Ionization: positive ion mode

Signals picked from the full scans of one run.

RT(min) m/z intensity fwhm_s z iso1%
2.66 369.992 6.5e1 3 - -
2.66 404.141 3.4e1 3 - -
2.66 132.102 1.1e1 3 - -
2.66 137.024 2.5e1 2 - -
2.67 261.044 3.0e1 3 - -
2.68 123.043 2.2e1 3 - -
2.68 111.020 2.0e1 6 - -
2.69 165.053 2.7e1 3 - -
2.70 114.968 1.3e1 5 - -
2.71 143.960 1.1e1 6 - -
2.72 308.085 5.0e1 5 - -
2.72 422.154 3.4e1 4 - -
2.72 114.971 1.5e1 9 - -
2.75 130.965 5.2e1 22 - -
2.75 186.956 2.2e1 9 - -
2.75 143.960 1.1e1 6 - -
2.77 145.926 1.3e1 3 - -
2.77 102.091 1.2e1 9 - -
2.78 243.133 2.2e1 5 - -
2.78 330.994 1.8e1 4 - -
2.78 242.148 1.5e1 2 - -
2.78 112.957 1.2e1 6 - -
2.79 308.091 4.7e1 3 - -
2.80 422.166 1.3e1 3 - -
2.83 186.955 2.3e1 4 - -
2.85 145.930 1.2e1 4 - -
2.87 159.025 3.1e1 3 - -
2.87 254.085 2.0e1 5 - -
2.89 139.982 1.1e1 4 - -
2.90 231.167 3.2e1 4 - -
2.90 158.002 1.3e1 4 - -
2.91 235.144 4.2e1 4 - -
2.93 350.066 2.4e1 3 - -
2.93 351.072 1.4e1 3 - -
2.94 475.166 5.8e1 5 - -
2.96 141.958 4.5e1 47 - -
2.96 112.956 1.6e1 4 - -
2.98 359.232 1.4e1 3 - -
3.01 111.019 2.9e1 35 - -
3.02 114.969 2.1e1 2 - -
3.02 143.957 1.1e1 4 - -
3.04 157.999 1.4e1 7 - -
3.04 298.095 5.0e1 3 - -
3.07 502.133 3.9e1 3 - -
3.07 206.035 1.3e1 3 - -
3.09 145.930 1.5e1 3 - -
3.10 149.047 1.2e1 5 - -
3.10 100.511 1.1e1 5 - -
3.13 112.954 1.4e1 6 - -
3.14 229.156 5.2e1 7 - -
3.14 157.082 1.5e1 3 - -
3.16 700.142 2.1e1 4 - -
3.17 112.963 1.2e1 5 - -
3.23 353.081 4.4e1 3 - -
3.24 406.129 5.3e1 3 - -
3.24 411.083 2.2e1 3 - -
3.25 267.132 2.1e1 2 - -
3.26 237.127 2.7e1 2 - -
3.26 111.983 1.3e1 7 - -
3.26 112.957 1.1e1 6 - -
3.28 727.208 2.7e1 3 - -
3.29 114.972 1.3e1 3 - -
3.31 338.082 6.8e1 4 - -
3.31 359.220 2.0e1 4 - -
3.31 420.131 1.7e1 4 - -
3.31 128.951 5.4e1 36 - -
3.33 186.954 3.2e1 29 - -
3.34 170.053 1.5e1 3 - -
3.34 266.157 1.1e1 3 - -
3.35 757.208 3.6e1 3 - -
3.37 581.148 2.4e1 5 - -
3.38 599.150 3.4e1 5 - -
3.38 145.084 1.1e1 3 - -
3.41 117.931 1.1e1 3 - -
3.42 600.159 1.1e1 5 - -
3.42 113.963 5.7e1 26 - -
3.42 128.951 4.9e1 10 - -
3.42 341.141 1.5e1 3 - -
3.44 115.966 1.6e1 6 - -
3.46 112.016 1.5e1 3 - -
3.48 787.201 2.2e1 4 - -
3.49 158.000 1.4e1 4 - -
3.49 100.506 1.1e1 5 - -
3.51 612.144 2.3e1 4 - -
3.53 111.982 1.1e1 7 - -
3.54 128.950 5.3e1 9 - -
3.56 347.125 6.2e1 4 - -
3.56 127.078 3.8e1 2 - -
3.57 117.090 2.2e1 4 - -
3.58 457.109 2.2e1 5 - -
3.59 130.966 5.2e1 48 - -
3.59 245.188 1.3e1 3 - -
3.59 263.120 1.1e1 5 - -
3.60 154.994 1.3e1 5 - -
3.61 563.132 6.8e1 3 - -
3.61 436.174 6.7e1 6 - -
3.61 1161.280 6.6e1 2 - -
3.61 579.130 5.7e1 5 - -
3.61 608.098 4.7e1 3 - -
3.62 634.048 3.0e1 2 - -
3.64 438.191 6.7e1 4 - -
3.64 111.979 1.3e1 3 - -
3.64 438.182 6.4e1 4 - -
3.64 501.112 1.3e1 2 - -
3.66 110.019 1.3e1 8 - -
3.68 141.959 4.3e1 28 - -
3.70 102.091 1.2e1 6 - -
3.70 263.129 1.2e1 4 - -
3.71 401.157 5.4e1 3 1 26
3.71 621.201 1.2e1 2 - -
3.71 143.963 1.1e1 4 - -
3.72 115.963 1.5e1 8 - -
3.72 744.211 1.5e1 3 - -
3.73 145.928 1.6e1 5 - -
3.74 111.985 1.9e1 5 - -
3.75 130.966 5.3e1 15 - -
3.75 186.957 3.6e1 15 - -
3.75 156.965 1.4e1 3 - -
3.77 408.177 7.1e1 3 - -
3.78 452.151 1.7e1 3 - -
3.80 585.172 5.5e1 3 - -
3.80 635.070 4.9e1 6 - -
3.80 619.102 2.4e1 6 - -
3.80 1164.288 1.5e1 6 - -
3.81 607.597 6.0e1 2 - -
3.81 675.074 2.1e1 5 - -
3.81 682.071 2.1e1 4 - -
3.81 676.083 1.8e1 4 - -
3.81 724.051 1.7e1 6 - -
3.81 1185.253 1.7e1 4 - -
3.81 681.056 4.8e1 3 - -
3.81 318.029 2.2e1 2 - -
3.84 115.963 1.2e1 6 - -
3.85 158.001 1.1e1 6 - -
3.86 338.546 3.0e1 4 - -
3.86 177.055 1.1e1 5 - -
3.86 635.059 5.4e1 3 1 39
3.86 1162.276 5.2e1 3 - -
3.87 123.117 1.5e1 3 - -
3.87 111.980 1.4e1 5 - -
3.88 112.014 1.1e1 10 - -
3.89 341.139 2.5e1 2 - -
3.90 406.165 6.6e1 4 - -
3.90 158.005 1.6e1 5 - -
3.91 186.953 2.6e1 3 - -
3.92 463.196 1.8e1 2 - -
3.92 145.928 1.4e1 4 - -
3.92 233.083 7.3e1 4 - -
3.92 649.112 2.0e1 3 - -
3.92 333.039 1.6e1 5 - -
3.93 1274.221 4.5e1 3 - -
3.93 627.142 3.2e1 4 - -
3.93 450.099 3.0e1 3 - -
3.93 610.926 2.2e1 3 - -
3.93 1243.276 1.5e1 2 - -
3.94 609.133 5.7e1 4 - -
3.94 1275.202 4.5e1 3 - -
3.94 667.095 2.8e1 5 - -
3.94 385.118 1.8e1 4 - -
3.97 729.214 1.2e1 3 - -
3.98 325.134 1.9e1 2 - -
3.98 145.928 1.3e1 4 - -
3.99 128.950 5.3e1 28 - -
3.99 141.961 4.1e1 8 - -
4.00 582.161 3.2e1 3 - -
4.01 115.966 1.4e1 9 - -
4.01 114.968 1.1e1 4 - -
4.03 337.054 6.8e1 5 - -
4.03 209.152 5.3e1 3 - -
4.03 207.134 2.5e1 3 - -
4.05 111.982 1.5e1 3 - -
4.06 664.065 6.0e1 4 - -
4.06 1185.218 4.1e1 2 - -
4.06 593.108 3.1e1 3 - -
4.06 708.058 2.7e1 3 - -
4.06 659.088 1.9e1 3 - -
4.07 1151.272 7.1e1 3 - -
4.07 1746.361 4.1e1 3 - -
4.07 603.104 2.5e1 4 - -
4.08 728.193 3.6e1 3 - -
4.09 434.016 7.0e1 4 - -
4.09 1294.183 5.1e1 2 - -
4.09 1295.164 4.6e1 2 - -
4.09 436.013 4.4e1 2 - -
4.10 1069.103 6.4e1 2 - -
4.10 293.063 5.1e1 3 - -
4.12 431.091 3.3e1 3 - -
4.13 448.097 6.8e1 4 - -
4.13 186.957 2.8e1 10 - -
4.14 151.036 5.1e1 3 - -
4.14 169.046 2.0e1 4 - -
4.14 159.100 3.7e1 2 - -
4.16 591.590 2.3e1 4 - -
4.16 445.107 2.2e1 3 - -
4.17 1182.214 7.1e1 4 1 77
4.17 618.060 6.1e1 3 - -
4.17 664.069 6.1e1 3 - -
4.17 619.068 4.9e1 4 - -
4.17 592.107 4.7e1 5 2 66
4.17 330.544 3.2e1 3 - -
